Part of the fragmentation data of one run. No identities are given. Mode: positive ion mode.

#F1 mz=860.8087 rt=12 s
85.0272 ... 8, 126.0544 ... 5, 127.0373 ... 16, 138.0518 ... 13, 145.0476 ... 40, 163.0583 ... 100, 164.0602 ... 7, 168.0644 ... 13, 185.0876 ... 7, 186.0760 ... 4, 204.0847 ... 51, 205.0881 ... 7, 213.0966 ... 3, 221.1113 ... 3, 222.0964 ... 7, 325.1112 ... 11, 366.1393 ... 22, 384.1478 ... 9, 407.1628 ... 7, 424.1934 ... 10, 528.1964 ... 10, 529.1982 ... 5, 546.2082 ... 6, 569.2100 ... 5, 586.2412 ... 5, 690.2461 ... 7, 731.2690 ... 3, 852.2921 ... 3

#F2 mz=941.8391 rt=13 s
147.1118 ... 3, 175.1162 ... 4, 204.0850 ... 2, 280.0901 ... 2, 365.1050 ... 7, 366.1043 ... 2, 379.1222 ... 3, 381.0767 ... 3, 439.1410 ... 22, 440.1493 ... 5, 455.1195 ... 2, 527.1578 ... 75, 528.1619 ... 21, 529.1652 ... 7, 543.1334 ... 10, 544.1357 ... 3, 545.1343 ... 2, 689.2127 ... 100, 690.2167 ... 29, 691.2155 ... 9, 692.2200 ... 3, 705.1855 ... 19, 706.1849 ... 5, 707.1844 ... 4, 711.1962 ... 3, 727.1699 ... 4, 847.1102 ... 2, 851.2668 ... 4

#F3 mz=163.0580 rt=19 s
77.0379 ... 22, 82.0638 ... 5, 84.0403 ... 6, 91.0526 ... 35, 94.0392 ... 7, 94.0617 ... 6, 95.0469 ... 77, 96.0513 ... 9, 103.0496 ... 7, 105.0427 ... 11, 106.0642 ... 5, 107.0204 ... 7, 119.0485 ... 16, 120.0772 ... 5, 123.0404 ... 14, 124.0484 ... 24, 149.0440 ... 100

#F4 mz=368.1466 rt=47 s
110.0689 ... 15, 118.0620 ... 18, 120.0776 ... 30, 130.0626 ... 31, 132.0792 ... 15, 136.0715 ... 11, 138.0538 ... 11, 142.0645 ... 10, 144.0794 ... 56, 145.0796 ... 13, 146.0580 ... 82, 156.0787 ... 63, 162.0756 ... 23, 168.0794 ... 29, 170.0590 ... 15, 172.0594 ... 10, 183.0892 ... 29, 188.0672 ... 100, 192.0851 ... 20, 218.0609 ... 14, 229.0950 ... 40, 235.0780 ... 12, 235.1077 ... 10, 238.0900 ... 12, 240.0986 ... 11, 252.0711 ... 44, 303.1308 ... 20, 332.1109 ... 18

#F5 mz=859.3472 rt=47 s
85.0271 ... 7, 126.0535 ... 18, 127.0371 ... 9, 138.0526 ... 29, 145.0472 ... 22, 163.0575 ... 40, 168.0636 ... 26, 173.0899 ... 53, 186.0734 ... 12, 204.0852 ... 100, 205.0879 ... 13, 228.1322 ... 14, 274.1391 ... 21, 329.1798 ... 14, 366.1379 ... 17, 431.2128 ... 15, 437.2022 ... 4, 454.2154 ... 6, 454.7155 ... 4, 478.2305 ... 6, 501.2649 ... 13, 502.2728 ... 5, 532.2638 ... 28, 533.2596 ... 8, 690.2574 ... 4, 704.3483 ... 41, 705.3468 ... 12, 735.3444 ... 6

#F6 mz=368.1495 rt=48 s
120.0788 ... 13, 130.0614 ... 31, 132.0787 ... 19, 136.0603 ... 19, 144.0798 ... 48, 145.0811 ... 9, 146.0579 ... 79, 156.0787 ... 42, 162.0745 ... 24, 168.0781 ... 17, 170.0584 ... 10, 172.0579 ... 10, 183.0906 ... 24, 184.0729 ... 13, 188.0682 ... 100, 189.0725 ... 10, 192.0501 ... 16, 192.0882 ... 11, 196.0712 ... 13, 218.0680 ... 14, 229.0941 ... 32, 230.0799 ... 14, 252.0706 ... 53, 258.1105 ... 20, 276.1249 ... 13, 303.1359 ... 16, 331.1255 ... 9, 332.1089 ... 20

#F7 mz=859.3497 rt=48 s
85.0262 ... 6, 126.0537 ... 17, 127.0366 ... 8, 138.0533 ... 26, 145.0471 ... 15, 163.0584 ... 52, 168.0644 ... 30, 173.0907 ... 58, 186.0746 ... 19, 204.0842 ... 100, 205.0876 ... 13, 228.1334 ... 14, 274.1380 ... 29, 275.1426 ... 7, 329.1796 ... 25, 366.1374 ... 32, 431.2147 ... 26, 432.2183 ... 5, 454.2173 ... 7, 501.2659 ... 20, 502.2712 ... 6, 528.1916 ... 7, 532.2599 ... 33, 533.2607 ... 11, 704.3458 ... 53, 705.3517 ... 20, 706.3565 ... 6, 735.3432 ... 5

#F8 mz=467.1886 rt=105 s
149.0615 ... 5, 177.0504 ... 4, 234.1207 ... 6, 287.1269 ... 6, 347.1332 ... 5, 449.1750 ... 10, 467.1878 ... 100

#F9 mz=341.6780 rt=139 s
81.0430 ... 5, 83.0581 ... 3, 86.0947 ... 21, 93.0421 ... 5, 110.0689 ... 100, 111.0689 ... 6, 141.0617 ... 5, 145.0276 ... 5, 150.0619 ... 4, 156.0737 ... 4, 159.0757 ... 5, 166.0611 ... 7, 166.0842 ... 4, 176.0815 ... 7, 181.1062 ... 4, 187.1070 ... 4, 207.0876 ... 10, 212.0898 ... 4, 221.1002 ... 12, 249.0961 ... 9, 252.1075 ... 11, 253.0924 ... 11, 267.1073 ... 8, 288.1102 ... 4, 296.1310 ... 4, 306.1194 ... 18, 324.1270 ... 16, 325.1296 ... 4

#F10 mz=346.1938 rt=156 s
86.0942 ... 10, 110.0686 ... 4, 120.0787 ... 8, 134.0580 ... 16, 136.0741 ... 13, 137.0585 ... 12, 148.0683 ... 3, 152.0683 ... 32, 153.0728 ... 11, 164.0695 ... 9, 165.0758 ... 7, 166.0822 ... 8, 172.0710 ... 3, 175.0606 ... 3, 175.1163 ... 4, 183.1122 ... 4, 192.0640 ... 18, 193.0698 ... 17, 194.0797 ... 4, 201.1214 ... 23, 202.1268 ... 4, 255.1413 ... 3, 272.1721 ... 4, 297.1006 ... 6, 302.1406 ... 12, 312.1212 ... 9, 330.1318 ... 100, 331.1357 ... 9

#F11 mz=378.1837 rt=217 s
70.0627 ... 10, 83.0594 ... 6, 110.0687 ... 55, 111.0715 ... 12, 121.0641 ... 11, 130.0642 ... 14, 132.0778 ... 27, 133.0795 ... 8, 136.0750 ... 9, 142.0656 ... 9, 147.0780 ... 6, 159.0897 ... 100, 160.0937 ... 15, 161.1019 ... 7, 167.0900 ... 6, 170.0571 ... 63, 173.1303 ... 6, 175.1040 ... 6, 183.1477 ... 6, 185.1287 ... 5, 211.1411 ... 6, 227.0789 ... 5, 229.1204 ... 6, 234.0934 ... 6, 252.1058 ... 15, 263.1378 ... 24, 301.1487 ... 9, 365.1733 ... 8

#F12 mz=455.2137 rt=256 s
81.0681 ... 1, 83.0586 ... 3, 95.0586 ... 4, 110.0694 ... 54, 111.0542 ... 2, 111.0727 ... 4, 112.0850 ... 4, 113.0924 ... 1, 139.0489 ... 2, 145.0990 ... 1, 156.0749 ... 35, 157.0786 ... 4, 177.0531 ... 2, 222.1535 ... 1, 388.2957 ... 1, 406.3054 ... 33, 407.3074 ... 15, 408.3208 ... 5, 409.3240 ... 2, 434.3005 ... 1, 435.2978 ... 1, 452.3104 ... 100, 453.3138 ... 48

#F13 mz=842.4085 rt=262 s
120.0799 ... 33, 171.1112 ... 12, 177.0505 ... 6, 181.0494 ... 5, 185.0907 ... 6, 207.0626 ... 6, 213.0847 ... 44, 213.1247 ... 6, 235.1042 ... 7, 263.1024 ... 9, 273.1569 ... 6, 313.1518 ... 16, 314.1525 ... 9, 318.1808 ... 11, 332.1572 ... 6, 360.1532 ... 53, 361.1599 ... 9, 459.2201 ... 6, 479.2238 ... 7, 507.2210 ... 13, 508.2304 ... 5, 525.2357 ... 100, 526.2339 ... 28, 527.2397 ... 7, 530.2596 ... 11, 672.3015 ... 23, 673.3166 ... 10, 677.3274 ... 8

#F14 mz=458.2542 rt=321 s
81.0702 ... 2, 85.0270 ... 13, 91.0531 ... 3, 95.0815 ... 5, 107.0849 ... 3, 109.0989 ... 3, 121.0988 ... 8, 123.0421 ... 6, 126.0191 ... 8, 135.1152 ... 11, 144.1003 ... 5, 147.1163 ... 4, 149.0945 ... 3, 149.1319 ... 4, 151.1069 ... 2, 159.1143 ... 3, 160.1294 ... 3, 161.1296 ... 5, 165.1273 ... 2, 195.1368 ... 3, 231.2081 ... 3, 249.2191 ... 2, 259.2027 ... 4, 277.2136 ... 20, 278.2169 ... 6, 361.2351 ... 7, 379.2470 ... 12, 456.3299 ... 100

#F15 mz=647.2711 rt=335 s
86.0932 ... 8, 115.0375 ... 5, 120.0797 ... 6, 129.0999 ... 4, 157.1305 ... 9, 169.0985 ... 5, 187.0837 ... 4, 190.0828 ... 5, 205.0964 ... 8, 255.1099 ... 11, 273.1246 ... 4, 283.1075 ... 5, 286.1291 ... 7, 287.1360 ... 8, 299.1376 ... 100, 300.1410 ... 22, 301.1163 ... 12, 313.1524 ... 6, 326.1231 ... 5, 327.1341 ... 15, 329.1479 ... 7, 331.1269 ... 4, 413.1667 ... 8, 441.1638 ... 17, 443.1808 ... 18, 444.1824 ... 5, 515.2321 ... 8, 647.2713 ... 35

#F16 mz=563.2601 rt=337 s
147.1144 ... 7, 149.1338 ... 10, 167.0698 ... 30, 175.1439 ... 5, 177.1638 ... 10, 385.2372 ... 10, 389.1975 ... 100, 390.2009 ... 16, 391.1978 ... 6, 407.2119 ... 86, 408.2161 ... 15, 425.2163 ... 29, 426.2249 ... 9, 431.2040 ... 6, 449.2197 ... 7, 561.3433 ... 8, 561.3806 ... 7

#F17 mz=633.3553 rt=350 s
84.0790 ... 9, 85.0259 ... 14, 93.0706 ... 7, 110.0680 ... 5, 121.0991 ... 7, 122.0263 ... 6, 126.0219 ... 6, 130.0824 ... 9, 131.0867 ... 5, 144.1005 ... 5, 147.1142 ... 6, 157.0957 ... 5, 159.1138 ... 6, 164.0328 ... 5, 199.0166 ... 6, 201.1645 ... 6, 217.0289 ... 5, 243.1415 ... 6, 274.1071 ... 8, 305.1208 ... 5, 415.2173 ... 10, 416.2160 ... 8, 423.3238 ... 5, 433.2253 ... 6, 455.3177 ... 6, 459.3054 ... 6, 459.3472 ... 8, 633.3568 ... 100

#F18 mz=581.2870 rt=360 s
142.9377 ... 5, 165.0859 ... 7, 186.0915 ... 9, 188.1042 ... 32, 189.1112 ... 7, 202.1172 ... 5, 203.1156 ... 84, 204.1191 ... 15, 216.1379 ... 8, 218.1500 ... 8, 261.0308 ... 5, 333.1592 ... 5, 347.1814 ... 8, 348.1830 ... 5, 349.1912 ... 65, 350.1896 ... 20, 351.1952 ... 7, 388.2273 ... 10, 389.2244 ... 18, 389.3049 ... 5, 390.2335 ... 9, 391.3199 ... 5, 405.2534 ... 100, 406.2582 ... 23, 407.2525 ... 5, 481.0844 ... 6, 525.2250 ... 5, 581.2859 ... 55

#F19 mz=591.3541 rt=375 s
97.0639 ... 13, 109.0621 ... 11, 123.0424 ... 12, 148.0014 ... 11, 159.0227 ... 6, 161.1287 ... 6, 177.1264 ... 6, 189.1247 ... 8, 203.1385 ... 8, 217.1563 ... 7, 231.1724 ... 7, 253.1923 ... 7, 257.1882 ... 33, 258.1906 ... 11, 261.2606 ... 6, 271.2046 ... 35, 272.2070 ... 13, 351.3008 ... 14, 352.3109 ... 10, 369.3133 ... 100, 370.3181 ... 32, 397.3014 ... 6, 399.3212 ... 10, 413.2636 ... 14, 415.3186 ... 58, 416.3224 ... 27, 417.3341 ... 13, 589.4050 ... 7

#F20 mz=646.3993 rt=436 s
181.0081 ... 1, 199.0202 ... 9, 468.3571 ... 2, 469.3629 ... 100, 470.3654 ... 28, 471.3668 ... 3, 627.3913 ... 1, 646.3959 ... 5

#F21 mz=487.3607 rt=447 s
209.0824 ... 3, 263.0399 ... 6, 319.1102 ... 14, 375.1723 ... 13, 487.3598 ... 100

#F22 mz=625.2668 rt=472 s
269.9347 ... 1, 289.9444 ... 1, 331.9529 ... 2, 351.9587 ... 2, 393.9684 ... 3, 395.9635 ... 1, 413.9747 ... 2, 415.9731 ... 2, 455.9847 ... 3, 457.9809 ... 1, 475.9937 ... 4, 477.9881 ... 4, 538.2551 ... 2, 540.0041 ... 14, 541.0093 ... 2, 558.0151 ... 4, 622.0280 ... 100, 623.0316 ... 25, 625.2653 ... 3

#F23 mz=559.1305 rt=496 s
184.8855 ... 6, 559.1314 ... 100

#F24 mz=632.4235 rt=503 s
137.0582 ... 17, 184.8887 ... 6, 198.0509 ... 35, 216.0609 ... 100, 217.0657 ... 7, 226.9482 ... 5, 417.3731 ... 7

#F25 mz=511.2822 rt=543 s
128.9524 ... 3, 142.9362 ... 100, 144.9348 ... 4, 147.1135 ... 2, 160.9444 ... 2, 184.8869 ... 6, 228.2336 ... 2, 256.2643 ... 13, 257.2658 ... 3, 283.2632 ... 17, 284.2647 ... 4, 311.2956 ... 2, 509.2502 ... 2

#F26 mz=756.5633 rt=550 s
184.0708 ... 1, 576.4881 ... 1, 756.5599 ... 100

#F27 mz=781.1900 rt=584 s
123.0404 ... 3, 216.9193 ... 4, 218.9178 ... 4, 226.9459 ... 3, 342.0167 ... 3, 342.7716 ... 4, 777.5573 ... 5, 781.1873 ... 100

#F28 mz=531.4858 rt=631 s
90.9748 ... 13, 123.0394 ... 1, 158.9619 ... 16, 197.0770 ... 2, 200.9509 ... 6, 226.9496 ... 9, 529.3671 ... 1, 529.4127 ... 3, 531.4836 ... 100

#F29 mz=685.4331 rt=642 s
90.9757 ... 6, 158.9611 ... 7, 200.9503 ... 3, 211.0938 ... 4, 216.9207 ... 26, 218.9144 ... 6, 226.9490 ... 21, 282.2720 ... 3, 352.8936 ... 4, 682.5251 ... 4, 683.4465 ... 4, 685.4341 ... 100

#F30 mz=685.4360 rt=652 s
685.4355 ... 100

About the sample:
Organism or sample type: Mus musculus
Mass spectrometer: maXis
Sample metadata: sex: female; health: healthy; method: C18 reverse phase, positive ESI, Bruker maXis Impact; time: day 0; material: feces; extract: 50% methanol; treatment: Salmonella infection
Project: SEED - Mouse Fecal Samples
Accession: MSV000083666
